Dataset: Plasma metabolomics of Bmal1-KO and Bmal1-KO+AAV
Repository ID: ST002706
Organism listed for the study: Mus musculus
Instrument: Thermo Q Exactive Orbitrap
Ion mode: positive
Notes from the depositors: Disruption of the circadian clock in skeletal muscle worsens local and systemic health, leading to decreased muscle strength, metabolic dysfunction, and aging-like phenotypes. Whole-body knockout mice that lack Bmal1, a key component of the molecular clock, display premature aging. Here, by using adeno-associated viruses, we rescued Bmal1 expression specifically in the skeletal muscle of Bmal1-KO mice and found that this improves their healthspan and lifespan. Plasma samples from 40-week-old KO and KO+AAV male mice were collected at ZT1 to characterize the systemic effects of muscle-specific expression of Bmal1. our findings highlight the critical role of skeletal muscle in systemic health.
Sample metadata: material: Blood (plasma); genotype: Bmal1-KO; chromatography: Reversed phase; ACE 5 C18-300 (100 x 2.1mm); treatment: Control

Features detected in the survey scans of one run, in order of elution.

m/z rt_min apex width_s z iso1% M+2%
330.336 14.71 4.3e5 4 - - -
360.180 14.71 1.8e5 6 1 25 -
832.581 14.71 1.4e5 36 1 51 -
808.581 14.72 4.4e5 36 - - -
780.549 14.72 2.8e5 47 1 43 -
856.581 14.72 2.5e5 29 1 57 19
782.564 14.72 2.1e5 45 1 52 -
508.339 14.72 1.3e5 3 1 30 -
448.341 14.72 1.9e5 3 1 31 -
526.430 14.74 6.4e5 5 1 29 7
89.507 14.76 7.1e5 4 - - -
90.507 14.78 1.8e5 13 - - -
140.068 14.79 1.1e6 49 1 5 -
89.507 14.79 7.0e5 1 - - -
156.042 14.79 1.7e5 6 - - -
223.096 14.79 1.3e5 4 - - -
784.583 14.79 9.9e5 13 1 48 -
812.613 14.79 8.7e5 10 1 44 16
550.385 14.79 5.0e5 4 1 32 8
734.568 14.79 2.4e5 9 1 44 12
806.565 14.79 2.0e5 41 - - -
228.194 14.79 1.2e5 38 - - -
756.551 14.79 1.2e5 9 1 50 -
90.507 14.81 2.1e5 3 - - -
91.054 14.81 3.0e5 2 1 7 -
165.091 14.81 2.1e5 4 - - -
335.124 14.81 1.8e5 2 1 22 -
206.166 14.81 1.2e5 4 - - -
301.140 14.82 4.1e5 4 1 16 -
424.340 14.83 6.7e5 3 1 30 5
190.049 14.83 1.6e5 4 - - -
336.326 14.83 1.2e5 5 1 32 -
275.257 14.84 3.6e5 3 1 19 -
331.675 14.85 2.0e5 6 - - -
468.344 14.85 1.4e5 4 - - -
380.337 14.86 1.5e5 4 1 26 -
281.661 14.86 1.5e5 6 2 46 -
303.192 14.86 1.3e5 4 - - -
309.163 14.86 1.2e5 6 - - -
524.052 14.87 1.7e5 4 1 35 -
551.330 14.87 4.7e5 4 2 58 -
330.674 14.87 2.7e5 6 - - -
311.162 14.87 2.6e5 6 - - -
90.507 14.87 1.6e5 1 - - -
439.381 14.88 4.6e5 5 - - -
320.167 14.88 1.6e5 5 - - -
443.334 14.89 2.1e5 5 1 27 -
421.350 14.89 1.9e5 5 - - -
239.148 14.89 1.5e5 5 - - -
332.673 14.89 1.2e5 4 - - -
302.175 14.90 2.2e5 6 - - -
304.299 14.92 1.3e5 10 - - -
562.325 14.92 2.6e5 10 - - -
90.526 14.92 2.3e5 23 - - -
445.118 14.92 1.7e5 3 - - -
319.283 14.93 1.1e5 3 - - -
463.130 14.93 2.3e5 2 1 37 26
336.309 14.93 1.6e5 3 1 24 -
480.156 14.93 1.1e5 3 - - -
329.268 14.94 3.3e5 2 1 19 -
89.507 14.94 8.1e5 6 - - -
90.507 14.94 2.0e5 5 - - -
311.257 14.94 1.5e5 3 1 17 -
572.367 14.96 5.5e5 4 1 31 7
302.656 14.96 1.5e5 4 2 35 -
377.325 14.97 5.2e5 5 1 24 -
90.507 14.97 2.1e5 1 - - -
89.507 14.98 8.4e5 2 - - -
399.307 14.98 1.6e5 5 1 24 -
195.122 14.98 3.5e5 6 - - -
90.507 15.00 2.3e5 3 - - -
403.283 15.02 1.1e5 2 1 31 -
89.507 15.02 8.5e5 3 - - -
141.958 15.03 2.7e5 55 - - -
90.507 15.04 2.3e5 2 - - -
275.257 15.05 2.4e5 3 1 16 -
151.096 15.05 9.2e5 5 1 7 -
333.299 15.05 4.0e5 5 1 25 -
285.289 15.05 1.2e5 3 - - -
269.246 15.06 1.1e5 16 - - -
156.042 15.06 1.2e5 13 - - -
355.281 15.06 1.8e5 5 - - -
144.982 15.11 4.2e5 129 - - -
241.215 15.12 2.1e5 8 - - -
119.090 15.12 2.1e5 70 - - -
814.622 15.14 1.5e5 126 - - -
98.014 15.15 2.1e5 116 - - -
379.283 15.15 1.6e5 3 1 29 -
403.231 15.15 1.8e5 3 1 21 -
417.335 15.16 1.7e5 3 1 29 -
140.068 15.16 9.7e5 27 1 6 -
111.117 15.16 9.0e5 3 1 9 -
154.990 15.16 4.3e5 55 - - -
89.060 15.16 1.3e5 13 - - -
89.507 15.16 9.1e5 15 - - -
304.247 15.16 1.8e5 3 - - -
287.221 15.16 1.4e5 3 1 21 -
289.273 15.17 2.2e5 5 - - -
90.507 15.17 2.2e5 5 - - -
113.964 15.17 2.1e5 89 - - -
311.255 15.18 1.6e5 5 1 18 -
97.515 15.18 2.3e5 54 - - -
107.070 15.18 3.8e5 6 - - -
306.299 15.18 1.7e5 5 - - -
109.023 15.19 5.9e5 58 - - -
110.522 15.20 8.3e5 86 - - -
245.226 15.23 4.2e5 3 1 20 -
205.105 15.23 3.7e5 2 2 22 -
226.618 15.23 1.6e5 3 - - -
247.131 15.23 1.2e5 3 2 26 -
281.246 15.23 1.1e5 3 - - -
225.618 15.24 6.0e5 3 2 28 -
246.131 15.24 1.9e5 3 2 30 -
540.446 15.26 1.8e5 6 1 32 -
300.289 15.26 1.7e5 3 1 21 -
280.263 15.28 2.6e5 3 1 14 -
856.580 15.28 2.6e5 42 - - -
146.980 15.28 1.9e5 120 - - -
510.390 15.29 1.8e5 7 - - -
99.014 15.33 2.3e5 37 - - -
77.999 15.33 1.2e5 54 - - -
90.507 15.33 2.5e5 2 - - -
91.505 15.34 1.2e5 33 - - -
89.507 15.34 8.5e5 4 - - -
496.419 15.34 3.4e5 7 1 29 6
171.992 15.37 1.3e5 9 - - -
90.507 15.37 2.5e5 3 - - -
337.273 15.40 4.0e5 3 - - -
205.105 15.40 1.9e5 3 2 23 -
245.226 15.40 1.3e5 3 1 24 -
89.507 15.40 8.2e5 3 - - -
263.236 15.40 6.8e5 3 1 21 -
225.618 15.40 2.8e5 3 2 28 -
452.393 15.42 6.5e5 6 1 29 5
326.304 15.42 1.3e5 5 1 23 -
857.584 15.42 1.4e5 43 - - -
90.507 15.43 2.1e5 2 - - -
303.231 15.44 2.2e5 4 1 24 -
650.437 15.45 1.6e5 9 1 39 -
228.231 15.46 1.6e5 4 1 14 -
90.507 15.48 2.4e5 2 - - -
352.320 15.48 2.4e5 4 1 26 -
408.367 15.50 9.5e5 7 1 25 -
89.507 15.50 7.8e5 4 - - -
391.340 15.50 2.7e5 7 1 25 -
195.122 15.51 2.3e5 8 - - -
539.388 15.51 3.5e5 6 - - -
90.507 15.52 2.2e5 2 - - -
560.367 15.52 1.4e5 5 - - -
89.507 15.56 7.3e5 3 - - -
333.150 15.57 1.7e5 3 1 24 39
279.231 15.57 6.0e5 3 1 21 -
89.507 15.60 7.2e5 3 - - -
90.507 15.60 2.4e5 4 - - -
251.046 15.60 2.0e5 3 - - -
151.096 15.60 5.7e5 7 1 8 -
364.341 15.60 7.8e5 7 1 22 4
255.231 15.60 1.5e5 11 - - -
369.302 15.60 1.3e5 7 1 30 -
90.507 15.62 2.4e5 1 - - -
347.314 15.62 2.2e5 7 1 24 -
90.507 15.63 2.3e5 1 - - -
89.507 15.65 6.9e5 1 - - -
391.340 15.65 1.7e5 3 - - -
90.507 15.66 2.5e5 1 - - -
393.296 15.66 1.3e5 8 1 29 -
371.314 15.67 8.2e5 9 1 24 -
89.507 15.67 6.9e5 1 - - -
388.341 15.67 1.5e5 9 1 24 -
90.507 15.70 2.4e5 3 - - -
400.341 15.72 6.9e5 5 - - -
401.344 15.73 1.9e5 5 1 15 -
420.762 15.74 2.8e5 54 2 53 -
107.070 15.75 2.4e5 8 - - -
555.175 15.76 1.4e5 3 - - -
371.100 15.77 1.9e5 3 1 33 24
554.174 15.77 2.6e5 3 - - -
89.507 15.79 5.7e5 2 - - -
773.585 15.82 1.3e5 123 - - -
383.165 15.83 1.6e5 3 1 28 -
364.341 15.85 4.7e5 4 1 25 -
90.507 15.85 2.7e5 5 - - -
235.205 15.85 1.6e5 5 - - -
347.314 15.85 1.3e5 4 1 24 -
89.507 15.87 5.9e5 4 - - -
90.507 15.88 2.5e5 1 - - -
270.278 15.89 1.5e5 3 1 24 -
90.507 15.89 2.4e5 2 - - -
313.272 15.92 1.9e5 3 1 21 -
331.283 15.93 3.3e5 3 1 20 -
89.507 15.94 5.1e5 1 - - -
401.340 15.94 3.2e5 8 - - -
90.507 15.96 2.2e5 3 - - -
89.507 15.98 5.3e5 3 - - -
90.507 15.99 2.2e5 2 - - -
89.507 16.00 4.8e5 5 - - -
200.164 16.02 1.9e5 4 - - -
255.231 16.03 2.2e5 5 1 16 -
90.507 16.05 2.3e5 3 - - -
265.252 16.06 5.7e5 3 1 20 -
